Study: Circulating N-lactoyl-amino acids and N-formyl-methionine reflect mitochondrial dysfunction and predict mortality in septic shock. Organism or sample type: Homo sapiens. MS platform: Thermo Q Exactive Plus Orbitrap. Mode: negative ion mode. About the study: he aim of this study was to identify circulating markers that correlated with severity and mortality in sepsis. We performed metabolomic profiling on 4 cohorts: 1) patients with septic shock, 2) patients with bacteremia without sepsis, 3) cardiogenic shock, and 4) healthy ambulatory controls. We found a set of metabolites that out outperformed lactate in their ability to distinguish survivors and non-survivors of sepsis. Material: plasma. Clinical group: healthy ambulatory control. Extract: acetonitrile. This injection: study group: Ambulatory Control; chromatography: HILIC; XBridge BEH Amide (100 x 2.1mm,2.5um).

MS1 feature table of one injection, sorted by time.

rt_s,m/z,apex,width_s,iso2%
379,268.055,8.2e4,5,-
380,649.095,7.1e5,5,-
380,146.046,7.0e5,7,-
380,627.112,6.0e5,5,34
380,671.077,5.5e5,5,34
380,132.030,4.4e5,8,-
380,129.019,4.1e5,5,-
380,147.030,3.8e5,15,-
380,117.016,2.2e5,8,-
380,351.009,2.0e5,6,-
380,431.023,1.7e5,6,-
380,341.999,1.6e5,5,-
380,78.265,1.1e5,5,-
380,96.970,8.5e4,13,-
380,322.135,5.9e4,6,-
380,295.042,4.5e4,6,-
381,201.026,2.1e5,10,-
381,261.073,1.9e5,5,-
381,115.004,1.9e5,7,-
381,175.072,1.1e5,8,-
381,391.002,8.1e4,5,-
381,247.094,7.1e4,7,-
381,145.014,5.1e4,18,-
381,144.066,4.7e4,12,-
381,185.057,3.7e4,7,-
383,389.126,2.6e5,12,-
383,248.973,1.0e5,21,-
383,227.087,5.9e4,21,-
383,157.994,4.9e4,18,-
383,176.984,3.9e4,17,-
383,227.104,3.8e4,17,-
384,112.937,6.9e5,6,-
384,182.989,1.0e5,13,-
384,82.954,7.4e4,21,-
384,396.115,7.4e4,5,-
384,162.960,4.8e4,9,-
384,154.056,4.4e4,6,-
384,117.056,4.4e4,22,-
384,239.040,4.3e4,9,-
384,110.036,3.2e4,18,-
385,100.986,6.4e5,17,-
385,204.971,4.0e5,17,-
385,270.943,1.2e5,10,-
385,144.976,9.4e4,15,-
385,126.905,7.5e4,21,-
385,474.941,6.9e4,9,-
385,499.219,5.8e4,9,-
385,127.948,5.6e4,5,-
385,458.910,4.5e4,7,-
385,126.020,3.0e4,16,-
386,233.078,6.7e5,9,-
386,215.068,5.3e5,9,-
386,508.219,2.0e5,9,-
386,255.060,1.9e5,9,-
386,255.048,1.6e5,9,-
386,277.042,8.6e4,9,-
386,391.123,7.7e4,10,-
386,392.939,7.4e4,7,-
386,155.046,7.4e4,12,-
386,188.939,5.0e4,12,-
386,178.072,4.2e4,11,-
386,556.943,4.0e4,6,-
386,242.052,3.9e4,7,-
386,115.015,3.2e4,17,-
388,353.150,6.4e5,16,-
388,185.076,4.8e5,12,-
388,416.145,4.7e5,10,-
388,105.038,3.0e5,23,-
388,229.094,2.3e5,12,-
388,91.030,1.8e5,29,-
388,118.041,1.7e5,17,-
388,285.990,1.3e5,12,-
388,434.949,1.3e5,11,-
388,352.946,1.3e5,13,-
388,112.986,1.1e5,22,-
388,435.152,9.5e4,9,-
388,335.139,9.0e4,7,-
388,532.983,8.5e4,9,-
388,146.966,8.4e4,7,-
388,352.146,8.4e4,12,-
388,262.955,8.0e4,15,-
388,415.142,7.1e4,7,-
388,90.010,6.5e4,21,-
388,171.041,5.7e4,10,-
388,325.114,5.4e4,5,-
388,310.935,5.4e4,12,-
388,384.951,5.1e4,6,-
388,359.045,5.0e4,6,-
388,132.020,4.8e4,20,-
388,302.948,4.4e4,9,-
388,426.961,4.4e4,6,-
388,540.913,3.9e4,6,-
388,184.073,3.8e4,10,-
388,622.916,3.0e4,5,-
389,172.958,6.7e5,10,-
389,182.032,4.5e5,15,-
389,154.947,1.0e5,10,-
389,196.994,9.1e4,12,-
389,173.957,8.3e4,7,-
389,220.945,6.0e4,16,-
389,232.979,5.2e4,6,-
389,102.038,4.5e4,22,-
389,174.955,4.1e4,7,-
389,143.991,3.5e4,6,-
389,466.954,3.2e4,6,-
390,344.006,2.5e5,6,-
390,166.013,1.0e5,9,-
390,318.020,7.8e4,10,-
390,87.020,6.5e4,21,-
390,165.005,5.2e4,15,-
390,105.047,4.6e4,22,-
390,365.988,4.6e4,5,-
391,274.105,4.3e5,6,-
391,342.998,1.1e5,10,-
391,306.910,8.7e4,7,-
391,79.957,8.2e4,4,-
391,99.009,4.8e4,16,-
393,178.963,5.6e5,6,-
393,196.923,4.7e5,4,-
393,97.960,4.3e5,6,-
393,342.877,2.2e5,7,-
393,240.938,2.2e5,9,-
393,456.809,1.8e5,5,-
393,114.933,1.3e5,6,-
393,120.938,1.1e5,6,-
393,484.808,1.1e5,5,-
393,134.916,1.0e5,7,-
393,411.020,9.6e4,7,-
393,331.839,7.5e4,5,-
393,136.953,7.2e4,6,-
393,100.004,6.7e4,16,-
393,433.002,6.1e4,7,-
393,180.943,5.8e4,6,-
393,454.984,4.9e4,7,-
393,240.887,4.6e4,5,-
393,262.869,4.6e4,5,-
393,119.976,4.2e4,9,-
393,95.953,4.1e4,6,-
393,396.797,4.1e4,5,-
394,88.988,6.6e5,6,-
394,173.009,6.1e5,7,4
394,238.892,5.3e5,7,-
394,260.873,5.0e5,7,-
394,190.036,4.1e5,5,-
394,336.859,3.7e5,5,-
394,358.841,2.3e5,5,-
394,402.805,2.2e5,5,-
394,380.823,1.7e5,5,-
394,218.905,1.7e5,5,-
394,478.790,1.3e5,5,-
394,544.736,1.2e5,5,-
394,232.884,1.1e5,5,-
394,522.754,9.0e4,5,-
394,276.847,8.0e4,6,-
394,382.869,7.3e4,6,-
394,210.972,6.0e4,7,-
394,288.950,5.8e4,5,-
394,254.866,5.6e4,5,-
394,142.051,5.3e4,7,-
394,418.779,4.5e4,5,-
394,506.882,3.8e4,5,-
394,339.826,3.1e4,5,-
395,129.019,6.7e5,11,-
395,132.030,3.7e5,82,-
395,282.948,3.7e5,9,-
395,195.906,1.2e5,7,-
395,240.007,1.1e5,6,-
395,364.951,9.2e4,9,-
395,298.922,6.8e4,7,-
395,272.883,5.1e4,10,-
395,464.872,4.7e4,5,-
395,192.911,4.5e4,7,-
395,165.019,4.4e4,16,-
395,446.955,4.2e4,7,-
395,358.851,4.2e4,6,-
395,135.045,4.1e4,17,-
395,224.907,3.7e4,7,-
395,256.912,3.4e4,7,-
395,476.966,3.4e4,7,-
395,196.903,3.2e4,12,-
396,116.929,7.4e5,21,-
396,194.906,7.4e5,9,-
396,167.021,3.7e5,5,-
396,322.941,1.5e5,7,-
396,131.046,1.3e5,5,-
396,117.929,8.3e4,18,-
396,404.944,6.3e4,7,-
396,388.913,6.2e4,7,-
396,236.953,4.8e4,5,-
396,338.915,4.0e4,6,-
398,195.051,3.7e5,5,-
398,168.078,2.4e5,5,-
398,114.980,5.9e4,18,-
399,373.010,1.5e5,5,-
399,175.025,1.3e5,7,-
400,88.040,4.5e5,5,-
400,935.194,3.3e5,7,-
400,112.937,2.3e5,4,-
401,347.004,3.5e5,21,-
401,87.032,2.3e5,7,-
401,201.088,2.1e5,6,-
402,159.114,7.5e5,8,-
402,203.104,6.9e5,6,-
402,157.098,5.3e5,6,-
402,114.056,4.8e5,6,-
402,292.101,4.7e5,6,-
402,311.019,4.6e5,6,-
402,86.025,3.9e5,9,-
402,123.545,2.4e5,7,-
402,203.068,1.9e5,8,-
402,102.020,1.3e5,9,-
402,189.088,1.0e5,8,-
403,681.050,6.1e5,7,-
403,505.040,6.0e5,6,-
403,659.570,6.0e5,3,-
403,989.105,5.5e5,6,-
403,369.061,4.3e5,8,-
403,82.259,4.1e5,7,-
403,697.016,4.0e5,3,-
403,337.021,4.0e5,6,-
403,663.062,3.9e5,5,-
403,73.232,3.7e5,6,-
403,77.298,3.5e5,7,-
403,244.001,3.3e5,6,-
403,625.114,2.9e5,6,-
403,284.033,2.8e5,6,-
403,291.923,2.4e5,7,-
403,426.998,2.3e5,7,-
403,255.233,2.3e5,78,-
403,173.057,2.1e5,9,-
403,73.023,2.0e5,7,-
403,101.048,1.9e5,8,-
403,171.078,1.3e5,8,-
405,92.035,7.0e5,512,-
405,366.986,3.1e5,12,-
405,174.041,2.9e5,8,-
405,397.079,2.8e5,10,-
405,169.977,2.8e5,6,-
405,168.007,2.8e5,7,-
405,160.025,2.2e5,10,-
405,229.084,8.6e4,10,-
406,217.003,1.4e5,8,-
406,355.006,1.1e5,5,-
406,126.017,1.0e5,240,-
407,129.056,1.4e5,508,-
407,143.021,9.6e4,33,-
407,116.035,8.2e4,64,-
408,391.009,2.4e5,6,-
409,307.079,3.0e5,7,-
409,205.035,2.1e5,14,-
409,112.052,1.1e5,97,-
409,703.033,1.0e5,8,-
409,146.025,1.0e5,324,-
409,209.030,1.0e5,12,-
409,130.051,4.1e4,519,-
409,213.078,3.3e4,5,-
410,129.019,4.3e5,7,-
410,88.988,2.6e5,27,-
410,665.085,1.6e5,7,-
410,272.072,1.1e5,8,-
410,157.123,1.1e5,346,-
410,293.998,9.5e4,8,-
410,448.990,8.7e4,15,-
410,219.015,6.0e4,5,-
410,227.087,4.7e4,134,-
410,368.985,4.5e4,8,-
410,957.175,3.8e4,5,-
412,335.048,5.1e5,17,10
412,87.009,4.8e5,15,-
412,85.030,3.4e5,12,-
412,294.994,3.3e5,8,-
412,433.015,2.9e5,17,-
412,91.030,2.0e5,170,-
412,88.041,1.6e5,44,-
412,305.063,1.3e5,5,-
412,215.010,1.1e5,362,-
412,122.025,1.0e5,203,-
412,627.139,8.6e4,11,-
412,131.035,8.2e4,78,-
412,687.068,8.1e4,12,-
412,250.987,7.0e4,8,-
412,725.015,5.6e4,6,-
412,649.121,5.4e4,11,-
412,217.016,3.6e4,8,-
412,541.023,3.6e4,6,-
412,158.970,3.5e4,70,-
413,449.153,4.8e5,5,-
413,401.070,1.4e5,8,-
413,280.043,1.0e5,10,-
413,407.090,1.0e5,7,-
413,115.004,9.4e4,37,-
413,351.022,8.2e4,28,-
413,515.018,7.8e4,17,-
413,709.050,7.3e4,10,-
413,141.011,5.2e4,7,-
413,261.073,5.2e4,10,-
413,473.008,5.1e4,15,-
413,142.051,4.3e4,360,-
413,731.032,4.0e4,13,-
413,157.994,3.7e4,27,-
413,100.010,3.6e4,16,-
413,671.103,3.3e4,12,-
414,98.949,5.5e4,25,-
414,255.060,3.9e4,26,-
415,190.935,1.2e5,6,-
415,191.109,1.2e5,6,-
415,191.049,5.5e4,10,-
415,80.012,5.4e4,39,-
415,134.018,5.0e4,24,-
415,213.002,3.6e4,73,-
415,300.005,3.0e4,13,-
416,342.000,4.5e5,25,-
416,335.158,1.4e5,6,-
416,117.016,1.0e5,30,-
416,137.036,8.1e4,46,-
416,341.178,7.0e4,6,-
416,114.980,6.2e4,267,-
416,118.942,5.1e4,70,-
416,247.057,3.5e4,7,-
418,357.030,2.7e5,32,-
418,439.033,1.2e5,32,-
418,299.156,9.6e4,10,-
418,503.162,7.8e4,7,-
418,103.004,7.3e4,123,-
418,141.011,5.8e4,52,-
418,563.183,5.3e4,7,-
418,521.036,4.9e4,36,-
418,341.109,3.9e4,6,-
418,256.237,3.3e4,231,-
419,296.038,3.6e5,14,8
419,293.136,1.3e5,11,-
419,203.068,9.6e4,20,-
419,455.007,7.5e4,56,-
419,112.041,6.7e4,46,-
419,82.954,4.8e4,98,-
419,141.022,4.5e4,6,-
420,146.046,1.9e5,49,-
420,373.003,8.6e4,33,-
420,253.033,7.7e4,13,-
420,99.009,5.6e4,384,-
420,102.056,4.2e4,186,-
420,177.041,4.1e4,82,-
423,313.172,1.9e5,10,-
424,172.958,5.2e5,9,-
424,307.151,2.6e5,11,-
424,165.041,1.5e5,128,-
424,240.016,6.3e4,13,-
424,74.007,6.2e4,14,-
424,79.958,3.8e4,16,-
424,187.109,3.8e4,6,-
424,117.997,3.7e4,10,-
425,120.013,5.6e5,13,5
425,260.999,4.2e5,18,9
425,85.005,3.5e5,137,-
425,151.985,1.3e5,12,-
425,300.991,1.1e5,21,-
425,343.002,8.6e4,23,-
425,163.025,8.1e4,144,-
425,276.973,5.4e4,17,-
425,425.005,4.2e4,21,-
426,119.976,2.3e5,13,-
426,122.976,1.5e5,14,-
426,90.019,7.4e4,519,-
426,320.062,4.4e4,6,-
426,382.995,4.3e4,19,-
426,358.976,3.6e4,21,-
428,154.062,6.7e5,14,-
428,137.987,3.3e4,21,-
429,152.047,3.9e4,67,-
430,195.051,2.4e5,100,-
430,191.056,9.4e4,92,-
430,168.078,7.7e4,48,-
430,140.012,3.9e4,75,-
432,72.993,7.7e4,502,-
432,202.120,3.8e4,13,-
433,200.945,4.6e4,69,-
434,141.023,4.4e4,29,-
436,167.021,4.2e5,64,-
436,116.973,8.6e4,65,-
436,215.033,5.6e4,69,-
436,368.059,4.5e4,13,-
436,221.053,4.2e4,69,-
437,302.948,6.1e4,63,-
439,116.929,4.6e5,25,-
441,181.010,5.6e5,32,-
441,246.981,2.9e5,68,-
441,328.985,1.3e5,65,-
441,352.946,3.8e4,54,-
441,302.147,3.4e4,7,-
443,100.986,2.8e5,254,-
443,166.013,3.4e4,53,-
445,136.033,7.3e5,119,-
446,139.026,6.4e4,97,-
447,274.141,4.2e4,13,-
449,143.992,3.7e4,54,-
450,204.971,1.6e5,66,-
450,286.974,9.8e4,65,-
450,143.035,4.3e4,125,-
450,144.976,4.2e4,78,-
450,141.023,3.6e4,25,-
